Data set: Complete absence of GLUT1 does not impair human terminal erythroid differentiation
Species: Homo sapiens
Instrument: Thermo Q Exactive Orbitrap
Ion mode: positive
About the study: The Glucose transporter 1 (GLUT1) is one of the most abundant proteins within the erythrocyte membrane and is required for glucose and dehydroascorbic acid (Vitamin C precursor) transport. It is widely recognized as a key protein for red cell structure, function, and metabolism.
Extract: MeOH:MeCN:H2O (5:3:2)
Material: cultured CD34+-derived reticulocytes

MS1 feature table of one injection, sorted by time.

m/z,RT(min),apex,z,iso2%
720.951,1.75,6.7e4,-,-
170.118,1.75,1.9e5,-,-
149.023,1.75,1.8e5,-,-
841.223,1.75,1.8e5,-,-
213.109,1.75,1.3e5,-,-
841.557,1.75,1.1e5,-,-
171.138,1.75,1.1e5,-,-
841.502,1.75,1.1e5,-,-
855.477,1.75,9.6e4,-,-
142.123,1.75,6.0e4,-,-
188.128,1.75,5.2e4,-,-
841.278,1.76,2.2e5,-,-
363.237,1.76,2.0e5,-,-
81.521,1.76,1.6e5,-,-
841.445,1.76,1.5e5,-,-
153.091,1.76,1.3e5,-,-
118.032,1.76,1.2e5,-,-
229.144,1.76,1.1e5,-,-
890.881,1.76,1.0e5,-,-
855.225,1.76,9.8e4,2,-
102.092,1.76,9.1e4,-,-
855.601,1.76,8.6e4,-,-
91.040,1.76,8.4e4,-,-
274.201,1.76,7.4e4,-,-
68.994,1.76,6.5e4,-,-
319.129,1.76,4.7e4,-,-
239.175,1.76,4.0e4,-,-
213.142,1.77,2.3e5,-,-
169.122,1.77,1.8e5,-,-
83.086,1.77,1.5e5,-,-
113.108,1.77,1.3e5,-,-
259.152,1.77,1.1e5,-,-
154.086,1.77,1.0e5,-,-
890.704,1.77,9.4e4,-,-
237.170,1.77,9.1e4,-,-
110.522,1.77,9.0e4,-,-
890.765,1.77,7.2e4,-,-
169.086,1.77,7.0e4,-,-
182.190,1.77,6.6e4,-,-
99.081,1.77,6.5e4,-,-
97.515,1.77,5.7e4,-,-
116.107,1.77,5.6e4,-,-
891.059,1.77,5.3e4,-,-
890.944,1.77,5.1e4,-,-
95.050,1.77,4.9e4,-,-
100.076,1.77,4.5e4,-,-
283.152,1.77,2.8e4,-,-
355.063,1.77,2.2e5,-,-
281.174,1.77,1.4e5,-,-
584.263,1.77,1.3e5,1,-
345.227,1.77,1.2e5,-,-
107.086,1.77,1.1e5,-,-
285.131,1.77,1.0e5,-,-
245.138,1.77,9.3e4,-,-
301.118,1.77,9.2e4,-,-
890.647,1.77,7.4e4,-,-
73.533,1.77,7.3e4,-,-
291.195,1.77,6.7e4,-,-
136.076,1.77,6.3e4,-,-
257.167,1.77,5.4e4,-,-
90.009,1.77,5.3e4,-,-
125.060,1.77,5.3e4,-,-
157.086,1.77,5.2e4,-,-
231.105,1.77,4.6e4,-,-
946.439,1.77,4.4e4,-,-
209.115,1.77,4.2e4,-,-
325.162,1.77,3.8e4,-,-
85.065,1.77,3.7e4,-,-
97.102,1.77,3.6e4,-,-
110.009,1.77,2.9e4,-,-
86.061,1.77,2.6e4,-,-
199.988,1.77,2.2e4,-,-
124.076,1.78,1.7e5,-,-
217.155,1.78,1.5e5,-,-
143.107,1.78,7.1e4,-,-
255.120,1.78,6.1e4,-,-
224.128,1.78,4.4e4,-,-
946.563,1.78,2.7e4,-,-
95.044,1.78,2.5e4,-,-
195.123,1.78,2.2e4,-,-
570.248,1.79,1.1e5,-,-
161.096,1.79,1.1e5,-,-
184.133,1.79,6.6e4,-,-
277.180,1.79,3.3e4,-,-
199.180,1.79,3.1e4,-,-
257.136,1.79,2.8e4,-,-
195.100,1.79,2.6e4,-,-
142.111,1.79,2.1e4,-,-
155.107,1.79,1.9e5,-,-
441.245,1.79,6.7e4,-,-
99.014,1.79,5.9e4,-,-
239.126,1.79,4.1e4,-,-
200.972,1.79,4.0e4,-,-
469.123,1.79,3.9e4,-,-
185.154,1.79,3.5e4,-,-
133.927,1.79,3.1e4,-,-
115.077,1.79,3.0e4,-,-
167.013,1.79,2.7e4,-,-
155.070,1.80,1.9e5,-,-
94.046,1.80,1.7e5,-,-
181.122,1.80,6.9e4,-,-
109.065,1.80,6.7e4,-,-
111.969,1.80,6.3e4,-,-
181.083,1.80,5.6e4,-,-
151.075,1.80,4.5e4,-,-
199.097,1.80,4.5e4,-,-
88.005,1.80,3.8e4,-,-
151.035,1.80,3.7e4,-,-
108.518,1.80,3.3e4,-,-
112.112,1.80,3.0e4,-,-
173.117,1.80,2.8e4,-,-
72.938,1.80,2.8e4,-,-
93.070,1.80,2.6e4,-,-
101.012,1.80,2.6e4,-,-
133.975,1.80,2.5e4,-,-
223.180,1.80,2.4e4,-,-
182.081,1.81,2.2e5,-,-
117.091,1.81,8.3e4,-,-
112.520,1.81,7.6e4,-,-
100.014,1.81,6.1e4,-,-
123.044,1.81,5.4e4,-,-
295.151,1.81,3.8e4,-,-
152.995,1.81,3.6e4,-,-
369.225,1.81,3.6e4,-,-
91.058,1.81,2.7e4,-,-
255.058,1.81,2.5e4,-,-
81.071,1.81,2.0e5,-,-
102.034,1.81,1.9e5,-,-
120.011,1.81,1.6e5,-,-
95.086,1.81,1.4e5,-,-
171.102,1.81,1.4e5,-,-
109.023,1.81,1.1e5,-,-
271.151,1.81,7.2e4,-,-
239.107,1.81,6.8e4,-,-
100.064,1.81,3.9e4,-,-
281.136,1.81,3.6e4,-,-
85.040,1.81,3.1e4,-,-
118.968,1.81,2.5e4,-,-
69.071,1.82,2.5e5,-,-
238.141,1.82,2.3e5,-,-
216.159,1.82,1.2e5,-,-
135.117,1.82,9.1e4,-,-
170.154,1.82,7.0e4,-,-
101.509,1.82,5.3e4,-,-
253.107,1.82,5.0e4,-,-
174.953,1.82,5.0e4,-,-
195.102,1.82,4.8e4,-,-
152.016,1.82,4.1e4,-,-
173.079,1.82,3.5e4,-,-
182.985,1.83,2.3e5,-,-
188.201,1.83,1.9e5,-,-
158.986,1.83,1.7e5,-,-
116.972,1.83,1.2e5,-,-
496.339,1.83,1.2e5,1,-
269.136,1.83,1.2e5,-,-
184.058,1.83,1.2e5,-,-
309.167,1.83,1.1e5,-,-
98.014,1.83,1.0e5,-,-
255.157,1.83,7.4e4,-,-
339.141,1.83,5.9e4,-,-
309.206,1.83,5.6e4,-,-
209.117,1.83,5.4e4,-,-
191.107,1.83,5.2e4,-,-
757.251,1.83,4.9e4,-,-
123.041,1.83,4.7e4,-,-
138.980,1.83,4.5e4,-,-
195.993,1.83,4.3e4,-,-
126.972,1.83,4.0e4,-,-
165.983,1.83,3.8e4,-,-
215.164,1.83,3.7e4,-,-
333.144,1.83,3.7e4,-,-
332.243,1.83,3.6e4,-,-
153.055,1.83,3.5e4,-,-
299.148,1.83,3.3e4,-,-
199.133,1.83,3.3e4,-,-
128.963,1.83,3.3e4,-,-
233.153,1.83,3.0e4,-,-
119.014,1.83,2.7e4,-,-
142.991,1.83,2.6e4,-,-
228.232,1.83,2.4e4,-,-
119.957,1.83,2.3e4,-,-
124.956,1.83,2.1e4,-,-
132.077,1.83,1.7e4,-,-
73.048,1.83,2.3e5,-,-
117.960,1.83,2.3e5,-,-
109.522,1.83,2.0e5,-,-
174.040,1.83,1.9e5,-,-
172.956,1.83,1.8e5,-,-
192.050,1.83,1.8e5,-,-
251.164,1.83,1.6e5,1,-
125.096,1.83,1.5e5,-,-
225.043,1.83,1.4e5,-,-
193.083,1.83,1.2e5,-,-
110.522,1.83,1.2e5,-,-
199.169,1.83,1.1e5,-,-
112.967,1.83,1.1e5,-,-
111.519,1.83,1.1e5,-,-
227.164,1.83,8.6e4,-,-
202.216,1.83,8.4e4,-,-
267.157,1.83,8.3e4,-,-
176.953,1.83,8.0e4,-,-
133.014,1.83,7.8e4,-,-
181.014,1.83,7.6e4,-,-
143.981,1.83,6.8e4,-,-
140.951,1.83,6.5e4,-,-
138.995,1.83,6.3e4,-,-
178.991,1.83,5.8e4,-,-
130.522,1.83,5.7e4,-,-
80.949,1.83,5.6e4,-,-
90.009,1.83,5.6e4,-,-
145.954,1.83,5.0e4,-,-
69.995,1.83,4.7e4,-,-
207.138,1.83,4.5e4,-,-
178.949,1.83,4.4e4,-,-
297.082,1.83,4.1e4,-,-
183.010,1.83,4.0e4,-,-
162.076,1.83,4.0e4,-,-
125.972,1.83,3.1e4,-,-
140.962,1.83,2.9e4,-,-
137.987,1.83,2.9e4,-,-
119.090,1.83,2.6e4,-,-
137.964,1.83,2.6e4,-,-
101.012,1.83,2.5e4,-,-
194.118,1.83,2.5e4,-,-
119.086,1.83,2.4e4,-,-
97.969,1.83,2.4e4,-,-
131.086,1.83,2.2e4,-,-
167.998,1.83,2.2e4,-,-
94.546,1.83,2.2e4,-,-
157.988,1.83,2.1e4,-,-
91.055,1.83,1.7e4,-,-
174.957,1.84,2.2e5,-,-
113.017,1.84,1.8e5,-,-
123.081,1.84,1.5e5,-,-
186.981,1.84,1.2e5,-,-
89.009,1.84,1.0e5,-,-
168.055,1.84,1.0e5,-,-
98.962,1.84,9.3e4,-,-
345.227,1.84,8.6e4,-,-
165.091,1.84,8.5e4,-,-
242.102,1.84,8.3e4,-,-
186.149,1.84,7.6e4,-,-
75.027,1.84,6.0e4,-,-
208.131,1.84,5.5e4,-,-
239.163,1.84,5.3e4,-,-
91.009,1.84,5.2e4,-,-
92.504,1.84,4.4e4,-,-
181.988,1.84,3.6e4,-,-
91.007,1.84,2.7e4,-,-
70.992,1.84,2.2e4,-,-
135.003,1.84,2.1e4,-,-
96.515,1.84,2.1e4,-,-
217.979,1.84,2.0e4,-,-
161.969,1.84,2.0e4,-,-
216.141,1.84,1.8e4,-,-
143.959,1.85,1.2e5,-,-
133.930,1.85,1.1e5,-,-
240.086,1.85,1.0e5,-,-
380.279,1.85,9.9e4,-,-
331.128,1.85,7.5e4,-,-
140.996,1.85,7.0e4,-,-
184.097,1.85,5.9e4,-,-
139.075,1.85,5.6e4,-,-
153.993,1.85,5.6e4,-,-
88.510,1.85,5.3e4,-,-
221.117,1.85,4.4e4,-,-
152.071,1.85,3.9e4,-,-
125.964,1.85,3.4e4,-,-
100.957,1.85,3.1e4,-,-
142.984,1.85,2.6e4,-,-
213.983,1.85,2.6e4,-,-
79.997,1.85,2.5e4,-,-
171.959,1.85,2.3e4,-,-
135.927,1.85,2.1e4,-,-
264.268,1.85,1.8e4,-,-
331.209,1.85,2.0e5,-,-
195.099,1.85,1.8e5,-,-
112.520,1.85,1.0e5,-,-
165.055,1.85,9.8e4,-,-
193.122,1.85,6.3e4,-,-
108.023,1.85,5.0e4,-,-
221.153,1.85,4.2e4,-,-
201.112,1.85,3.7e4,-,-
280.190,1.85,3.4e4,-,-
137.060,1.85,2.3e4,-,-
160.984,1.85,2.0e4,-,-
615.179,1.86,2.2e5,1,-
146.060,1.86,2.0e5,-,-
212.164,1.86,1.7e5,-,-
107.071,1.86,1.5e5,-,-
253.141,1.86,1.5e5,-,-
166.086,1.86,1.3e5,-,-
118.065,1.86,1.3e5,-,-
145.122,1.86,1.3e5,-,-
213.148,1.86,1.1e5,-,-
227.128,1.86,9.5e4,-,-
217.107,1.86,8.6e4,-,-
89.060,1.86,8.2e4,-,-
141.091,1.86,7.6e4,-,-
142.051,1.86,7.0e4,-,-
149.132,1.86,6.3e4,-,-
177.127,1.86,5.9e4,-,-
67.055,1.86,5.7e4,-,-
239.089,1.86,5.6e4,-,-
382.271,1.86,5.0e4,-,-
313.237,1.86,4.8e4,-,-
135.926,1.86,3.1e4,-,-
371.240,1.86,2.9e4,-,-
466.329,1.86,2.3e4,-,-
159.117,1.86,1.9e4,-,-
226.012,1.86,1.8e4,-,-
261.016,1.87,2.4e5,-,-
255.112,1.87,2.2e5,-,-
367.209,1.87,1.4e5,1,-
259.016,1.87,1.1e5,-,-
327.216,1.87,9.4e4,-,-
196.097,1.87,9.2e4,-,-
263.012,1.87,8.7e4,-,-
180.065,1.87,8.4e4,-,-
79.000,1.87,6.7e4,-,-
223.133,1.87,4.3e4,-,-
167.986,1.87,4.2e4,-,-
265.141,1.87,3.9e4,-,-
307.151,1.87,2.7e4,-,-
207.159,1.87,2.2e5,-,-
223.988,1.87,1.5e5,-,-
167.107,1.87,1.5e5,-,-
522.355,1.87,1.5e5,1,-
140.068,1.87,1.4e5,-,-
165.991,1.87,1.2e5,-,-
207.017,1.87,9.6e4,-,-
207.099,1.87,8.4e4,-,-
114.017,1.87,5.1e4,-,-
177.091,1.87,3.9e4,-,-
275.196,1.87,3.8e4,-,-
381.259,1.87,3.3e4,-,-
544.337,1.87,3.2e4,-,-
101.012,1.87,2.8e4,-,-
124.965,1.87,2.8e4,-,-
345.144,1.87,2.2e4,-,-
183.078,1.88,2.6e5,-,-
131.534,1.88,1.8e5,-,-
197.117,1.88,9.9e4,-,-
149.060,1.88,9.6e4,-,-
502.292,1.88,7.9e4,1,-
217.081,1.88,7.9e4,-,-
153.127,1.88,7.3e4,-,-
132.531,1.88,6.2e4,-,-
237.109,1.88,6.1e4,-,-
270.063,1.88,5.6e4,-,-
179.107,1.88,5.4e4,-,-
480.344,1.88,4.6e4,-,-
90.977,1.88,4.5e4,-,-
102.037,1.88,4.2e4,-,-
209.013,1.88,4.1e4,-,-
141.127,1.88,2.3e4,-,-
215.128,1.88,2.1e4,-,-
142.987,1.88,2.0e4,-,-
363.177,1.89,2.6e5,-,-
267.122,1.89,2.4e5,-,-
235.094,1.89,2.4e5,-,-
149.096,1.89,2.4e5,-,-
238.177,1.89,1.4e5,-,-
121.101,1.89,9.8e4,-,-
198.185,1.89,9.1e4,-,-
323.185,1.89,8.3e4,-,-
181.158,1.89,6.0e4,-,-
225.112,1.89,6.0e4,-,-
163.148,1.89,5.5e4,-,-
112.519,1.89,4.5e4,-,-
215.983,1.89,3.6e4,-,-
163.112,1.89,3.5e4,-,-
257.075,1.89,3.5e4,-,-
107.050,1.89,2.4e4,-,-
222.146,1.89,2.6e5,-,-
183.138,1.89,1.3e5,-,-
139.112,1.89,9.7e4,-,-
182.962,1.89,8.2e4,-,-
165.127,1.89,8.1e4,-,-
301.285,1.89,6.6e4,-,-
147.117,1.89,5.5e4,-,-
163.990,1.89,4.9e4,-,-
157.122,1.89,4.7e4,-,-
173.117,1.89,4.6e4,-,-
152.016,1.89,4.4e4,-,-
223.169,1.89,4.1e4,-,-
202.126,1.89,2.2e4,-,-
401.761,1.89,2.0e4,-,-
219.138,1.89,1.8e4,-,-
145.104,1.90,1.5e5,-,-
290.269,1.90,1.0e5,-,-
318.300,1.90,8.9e4,-,-
329.270,1.90,8.3e4,-,-
207.124,1.90,6.8e4,-,-
384.295,1.90,5.9e4,-,-
195.114,1.90,5.8e4,-,-
400.764,1.90,5.6e4,-,-
316.137,1.90,5.4e4,-,-
367.172,1.90,4.2e4,-,-
241.180,1.90,3.0e4,-,-
